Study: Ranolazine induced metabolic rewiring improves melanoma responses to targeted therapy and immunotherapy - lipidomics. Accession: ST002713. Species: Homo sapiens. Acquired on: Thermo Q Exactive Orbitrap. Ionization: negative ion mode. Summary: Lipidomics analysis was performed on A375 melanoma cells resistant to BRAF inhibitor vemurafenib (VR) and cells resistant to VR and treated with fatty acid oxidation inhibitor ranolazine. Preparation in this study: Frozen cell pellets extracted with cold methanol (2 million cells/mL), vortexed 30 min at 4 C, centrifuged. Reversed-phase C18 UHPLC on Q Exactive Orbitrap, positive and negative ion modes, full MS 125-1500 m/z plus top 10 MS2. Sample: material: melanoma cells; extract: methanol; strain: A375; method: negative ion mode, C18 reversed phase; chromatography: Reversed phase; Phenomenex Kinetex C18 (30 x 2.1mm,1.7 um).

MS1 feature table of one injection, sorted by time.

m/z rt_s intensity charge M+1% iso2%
243.0873 152 6.9e4 - - -
293.1787 152 6.4e4 - - -
367.2856 152 6.2e4 - - -
217.0390 152 6.2e4 - - -
409.3317 152 6.1e4 - - -
178.9718 152 6.1e4 - - -
455.3751 152 5.9e4 - - -
353.1990 152 5.2e4 - - -
451.3422 152 4.9e4 - - -
443.1929 152 4.8e4 - - -
357.1549 152 4.8e4 - - -
487.2543 152 4.7e4 - - -
529.4483 152 4.7e4 - - -
413.3265 152 4.4e4 - - -
525.4162 152 4.3e4 - - -
355.2481 152 4.2e4 - - -
383.2076 152 3.9e4 - - -
371.2438 152 3.8e4 - - -
253.1078 152 3.7e4 - - -
363.2023 152 3.4e4 - - -
351.2910 152 3.4e4 - - -
211.0971 152 2.8e4 - - -
166.9927 152 2.7e4 - - -
225.0248 153 1.6e5 - - -
240.0587 153 8.6e4 - - -
297.1529 153 8.2e4 - - -
597.5097 153 8.0e4 - - -
141.0521 153 7.0e4 - - -
241.0562 153 7.0e4 - - -
285.0982 153 5.5e4 - - -
325.1656 153 5.5e4 - - -
437.3643 153 5.2e4 - - -
526.2522 153 4.9e4 - - -
369.2642 153 4.5e4 - - -
257.1759 153 4.4e4 - - -
311.1504 153 4.4e4 - - -
497.3849 153 4.4e4 - - -
411.3107 153 4.2e4 - - -
325.2384 153 4.2e4 - - -
253.1806 153 3.9e4 - - -
326.1881 153 3.6e4 - - -
495.4048 153 3.4e4 - - -
183.0654 153 3.2e4 - - -
150.0550 153 2.1e4 - - -
389.0783 153 1.1e5 - - -
365.1643 153 7.2e4 - - -
427.1988 153 7.0e4 - - -
327.2908 153 6.0e4 - - -
505.1500 153 5.8e4 - - -
436.2059 153 5.7e4 - - -
173.0810 153 4.9e4 - - -
388.4862 154 6.6e4 - - -
401.2180 154 5.0e4 - - -
233.1544 154 4.5e4 - - -
496.2399 154 4.5e4 - - -
325.1296 154 3.4e4 - - -
499.3641 154 1.2e5 - - -
160.9784 154 4.6e4 - - -
614.3579 154 4.6e4 - - -
224.0320 154 4.6e4 - - -
229.0716 154 4.4e4 - - -
186.1572 154 4.0e4 - - -
205.1593 154 3.7e4 - - -
195.1020 154 3.5e4 - - -
506.2252 154 3.4e4 - - -
354.3094 154 3.3e4 - - -
203.0919 154 2.4e4 - - -
453.3581 155 8.0e4 - - -
369.1910 155 3.6e4 - - -
131.0701 155 3.4e4 - - -
385.2954 155 3.2e4 - - -
427.3217 155 8.8e4 - - -
469.3892 155 6.9e4 - - -
379.3224 155 5.5e4 - - -
439.3069 155 4.0e4 - - -
144.8651 155 3.9e4 - - -
339.1451 155 3.9e4 - - -
195.1384 155 2.8e4 - - -
419.2395 156 1.6e5 1 27 -
160.9728 156 1.1e5 - - -
413.2209 156 1.1e5 - - -
615.4573 156 8.1e4 - - -
553.4840 156 7.8e4 - - -
254.8050 156 5.6e4 - - -
375.1914 156 4.5e4 - - -
459.2247 156 4.4e4 - - -
183.1383 156 4.2e4 - - -
447.2234 156 3.9e4 - - -
266.9269 156 3.9e4 - - -
408.2670 156 3.4e4 - - -
143.0449 156 2.9e4 - - -
903.4633 156 1.5e5 2 117 -
431.1941 156 1.0e5 - - -
728.8941 156 9.6e4 2 119 -
432.1933 156 7.9e4 - - -
540.1692 156 7.5e4 - - -
485.3488 156 7.0e4 - - -
361.2474 156 6.4e4 - - -
197.1540 156 5.6e4 - - -
245.1391 156 5.4e4 - - -
441.3226 156 5.4e4 - - -
355.1583 156 5.4e4 - - -
299.2226 156 5.3e4 - - -
427.3069 156 4.5e4 - - -
395.3172 156 4.2e4 - - -
168.9884 156 3.6e4 - - -
245.0664 156 3.2e4 - - -
169.0496 156 2.9e4 - - -
554.2815 156 2.7e4 - - -
736.8919 157 9.9e4 2 88 -
479.3738 157 9.6e4 - - -
391.2627 157 5.4e4 - - -
297.1707 157 5.1e4 - - -
299.0263 157 5.0e4 - - -
489.2341 157 4.5e4 - - -
207.1385 157 4.5e4 - - -
225.1489 157 3.2e4 - - -
159.1017 157 3.2e4 - - -
305.2486 157 1.2e5 - - -
401.2905 157 6.1e4 - - -
610.4095 157 4.6e4 - - -
403.2336 157 4.3e4 - - -
427.3421 157 3.9e4 - - -
383.2437 157 3.8e4 - - -
261.0980 157 3.1e4 - - -
389.3703 157 1.1e5 - - -
509.4212 157 1.1e5 - - -
389.2042 157 8.4e4 - - -
477.2491 157 6.9e4 - - -
419.2761 157 6.5e4 - - -
387.1658 157 5.3e4 - - -
405.2233 157 5.1e4 - - -
340.2937 157 5.0e4 - - -
433.2435 157 4.2e4 - - -
413.2545 157 4.0e4 - - -
172.1416 157 3.9e4 - - -
355.2653 157 3.9e4 - - -
413.3266 157 3.9e4 - - -
339.2165 157 3.8e4 - - -
253.1078 157 3.5e4 - - -
413.1820 157 3.2e4 - - -
505.1502 157 3.0e4 - - -
211.1697 158 4.2e4 - - -
505.1234 158 4.2e4 - - -
497.3848 158 4.0e4 - - -
545.2966 158 3.4e4 - - -
319.1758 158 2.8e4 - - -
407.2652 158 1.6e5 - - -
269.1033 158 4.9e4 - - -
311.1502 158 4.6e4 - - -
369.1554 158 4.4e4 - - -
171.0654 158 4.4e4 - - -
339.1811 158 4.0e4 - - -
559.4705 158 3.7e4 - - -
415.2698 158 3.2e4 - - -
387.2749 158 3.1e4 - - -
523.4727 159 7.0e4 - - -
349.2358 159 6.6e4 - - -
523.4364 159 5.8e4 - - -
363.2882 159 5.5e4 - - -
145.0495 159 5.2e4 - - -
461.2759 159 3.9e4 - - -
531.2810 159 3.8e4 - - -
409.3692 159 3.1e4 - - -
239.0772 159 8.0e4 - - -
366.2264 159 6.0e4 - - -
282.2446 159 4.2e4 - - -
205.6343 159 4.2e4 - - -
359.2439 159 3.6e4 - - -
353.3058 159 1.5e5 1 26 -
491.3592 159 1.4e5 1 27 -
331.2646 159 7.6e4 - - -
250.1446 159 5.1e4 - - -
371.2436 159 4.4e4 - - -
489.2699 159 4.3e4 - - -
508.3404 159 4.2e4 - - -
437.3640 159 4.0e4 - - -
217.8778 159 3.6e4 - - -
241.0561 159 3.4e4 - - -
534.4083 160 6.0e4 - - -
217.0391 160 4.4e4 - - -
225.9261 160 3.2e4 - - -
467.3743 160 8.4e4 - - -
468.2390 160 6.3e4 - - -
421.3692 160 5.1e4 - - -
963.5848 160 5.0e4 - - -
456.2384 160 4.3e4 - - -
267.1236 160 3.1e4 - - -
481.2468 161 1.6e5 - - -
245.8945 161 9.5e4 - - -
415.3215 161 7.7e4 - - -
367.3216 161 6.7e4 - - -
375.2937 161 4.0e4 - - -
515.2861 161 3.8e4 - - -
515.2500 161 3.0e4 - - -
134.8934 162 1.6e5 - - -
467.2865 162 1.5e5 - - -
209.9486 162 1.2e5 - - -
381.2291 162 9.2e4 - - -
329.2885 162 6.4e4 - - -
454.3989 162 6.1e4 - - -
190.8585 162 6.0e4 - - -
1123.6738 162 9.9e4 1 55 -
497.4217 162 5.0e4 - - -
203.0225 162 4.1e4 - - -
165.8364 162 3.3e4 - - -
627.3542 163 1.2e5 - - -
281.0702 163 1.1e5 - - -
357.2800 163 1.0e5 - - -
395.3171 163 5.2e4 - - -
361.1504 163 4.4e4 - - -
145.0859 163 3.8e4 - - -
467.4116 163 9.0e4 - - -
437.3999 163 7.7e4 - - -
333.1553 163 7.1e4 - - -
275.1139 163 5.4e4 - - -
367.2851 163 4.9e4 - - -
356.2892 163 4.4e4 - - -
357.3000 163 4.1e4 - - -
391.3157 163 3.7e4 - - -
425.2915 163 3.7e4 - - -
227.1955 163 3.3e4 - - -
695.5644 164 1.5e5 1 46 -
443.2428 164 1.3e5 - - -
158.9381 164 1.2e5 - - -
360.2391 164 1.0e5 - - -
397.3683 164 9.4e4 - - -
213.0764 164 8.9e4 - - -
417.0798 164 8.9e4 - - -
400.3068 164 8.8e4 - - -
187.0604 164 7.9e4 - - -
269.1395 164 7.0e4 - - -
493.4268 164 6.7e4 - - -
329.2333 164 5.6e4 - - -
443.2643 164 5.3e4 - - -
567.4634 164 5.3e4 - - -
441.2503 164 5.2e4 - - -
341.1088 164 5.1e4 - - -
469.2806 164 5.0e4 - - -
427.1967 164 4.8e4 - - -
187.1332 164 4.7e4 - - -
379.3223 164 4.6e4 - - -
369.3372 164 4.4e4 - - -
253.1806 164 4.1e4 - - -
261.0979 164 3.9e4 - - -
324.2240 164 3.7e4 - - -
339.1808 164 3.6e4 - - -
183.0655 164 3.2e4 - - -
457.2451 165 1.6e5 - - -
417.0853 165 1.3e5 - - -
418.2129 165 1.1e5 - - -
416.4282 165 8.5e4 - - -
418.2878 165 7.7e4 - - -
357.0863 165 6.8e4 - - -
377.3065 165 6.8e4 - - -
271.1552 165 6.8e4 - - -
533.1806 165 6.5e4 - - -
383.3537 165 6.1e4 - - -
529.4477 165 5.7e4 - - -
552.2658 165 4.9e4 - - -
229.0716 165 4.9e4 - - -
512.2355 165 4.5e4 - - -
271.0825 165 4.2e4 - - -
329.1973 165 4.2e4 - - -
214.1523 165 4.1e4 - - -
471.2235 165 4.0e4 - - -
481.3890 165 3.9e4 - - -
293.1779 165 3.8e4 - - -
235.9790 165 3.5e4 - - -
485.3487 165 3.3e4 - - -
159.9778 165 9.9e4 - - -
317.1242 165 7.2e4 - - -
139.0058 165 7.2e4 - - -
535.1806 165 6.8e4 - - -
141.0521 165 6.5e4 - - -
1149.6897 165 5.6e4 - - -
527.3959 165 5.2e4 - - -
441.2858 165 5.1e4 - - -
397.2245 165 4.9e4 - - -
298.2833 165 4.9e4 - - -
143.0450 165 4.5e4 - - -
587.3411 165 4.5e4 - - -
315.1086 165 4.1e4 - - -
156.9800 166 1.4e5 - - -
421.3340 166 8.6e4 - - -
671.4170 166 7.0e4 - - -
395.2437 166 6.3e4 - - -
425.4008 166 6.2e4 - - -
494.2234 166 5.7e4 - - -
455.2648 166 5.3e4 - - -
197.0813 166 5.2e4 - - -
287.1866 166 5.1e4 - - -
539.4316 166 4.8e4 - - -
197.1541 166 4.7e4 - - -
303.1085 166 4.6e4 - - -
341.1247 166 3.4e4 - - -
282.2440 166 3.4e4 - - -
427.3416 166 3.3e4 - - -
482.2267 166 1.3e5 - - -
1010.5854 166 7.0e4 1 66 -
455.2298 166 6.1e4 - - -
347.1709 166 5.5e4 - - -
385.2972 166 5.3e4 - - -
239.1287 166 5.0e4 - - -
257.2122 166 4.6e4 - - -
217.0391 166 4.3e4 - - -
311.1503 166 4.2e4 - - -
1026.5789 166 4.1e4 - - -
142.0191 166 3.7e4 - - -
173.1174 166 6.4e4 - - -
213.1127 166 4.9e4 - - -
255.2468 167 7.3e4 - - -
1137.6912 167 5.8e4 - - -
333.2800 167 5.3e4 - - -
195.1020 167 4.7e4 - - -
143.0338 167 3.4e4 - - -
243.8991 167 1.6e5 - - -
470.7566 167 1.0e5 - - -
791.4869 167 8.9e4 - - -
227.0922 167 6.1e4 - - -
209.9486 167 5.7e4 - - -
245.8945 167 5.4e4 - - -
581.4783 167 5.0e4 - - -
517.2654 167 4.5e4 - - -
805.4870 167 8.7e4 - - -
595.5307 167 7.8e4 - - -
409.3322 167 4.8e4 - - -
375.2935 167 4.5e4 - - -
513.3064 167 3.7e4 - - -
228.1602 167 3.5e4 - - -
341.2229 168 1.7e5 - - -
447.2717 168 1.0e5 - - -
806.5558 168 6.8e4 - - -
965.5158 168 6.2e4 - - -
216.8798 168 3.3e4 - - -
381.2416 169 1.1e5 - - -
607.4220 169 1.1e5 - - -
551.4675 169 8.0e4 - - -
495.2629 169 7.3e4 - - -
561.4867 169 7.2e4 - - -
441.2508 169 6.1e4 - - -
792.4905 169 6.0e4 - - -
707.4018 169 5.8e4 - - -
373.1500 169 5.6e4 - - -
285.0981 169 5.5e4 - - -
367.2459 169 5.0e4 - - -
817.5034 169 1.5e5 1 39 -
459.2244 169 1.0e5 - - -
401.1818 169 8.0e4 - - -
436.2056 169 6.5e4 - - -
327.1812 169 6.1e4 - - -
255.0874 169 5.8e4 - - -
537.4527 169 5.4e4 - - -
841.5024 169 4.5e4 - - -
173.0809 169 4.5e4 - - -
293.1783 169 4.1e4 - - -
145.0859 169 3.5e4 - - -
867.5153 170 1.3e5 1 54 -
1253.7490 170 9.2e4 - - -
515.4310 170 7.6e4 - - -
215.1648 170 6.7e4 - - -
303.1451 170 6.2e4 - - -
259.0821 170 6.2e4 - - -
329.1244 170 5.8e4 - - -
609.5463 170 5.2e4 - - -
529.3904 170 4.9e4 - - -
197.1177 170 4.5e4 - - -
333.1924 170 4.4e4 - - -
325.1292 170 4.1e4 - - -
211.0970 170 4.0e4 - - -
565.4838 170 4.0e4 - - -
160.9785 170 3.8e4 - - -
455.3378 170 3.0e4 - - -
855.5030 170 1.4e5 1 57 -
483.2597 170 1.1e5 - - -
252.0590 170 7.5e4 - - -
667.5887 170 7.3e4 - - -
617.4194 170 6.9e4 - - -
327.1451 170 6.7e4 - - -
780.5400 170 5.9e4 - - -
417.3845 170 5.6e4 - - -
427.3060 170 5.1e4 - - -
511.4362 170 4.2e4 - - -
525.4161 170 4.0e4 - - -
1380.8035 171 1.0e5 - - -
253.0566 171 7.2e4 - - -
355.2129 171 5.1e4 - - -
770.5040 171 4.2e4 - - -
521.4574 171 4.1e4 - - -
614.3585 171 1.3e5 - - -
706.4665 171 1.0e5 - - -
831.5035 171 7.5e4 - - -
525.2490 171 6.3e4 - - -
315.0756 171 5.8e4 - - -
314.0785 171 5.4e4 - - -
313.2019 171 4.6e4 - - -
609.5105 171 4.4e4 - - -
1178.7251 172 8.2e4 - - -
463.4158 172 6.9e4 - - -
215.1284 172 5.2e4 - - -
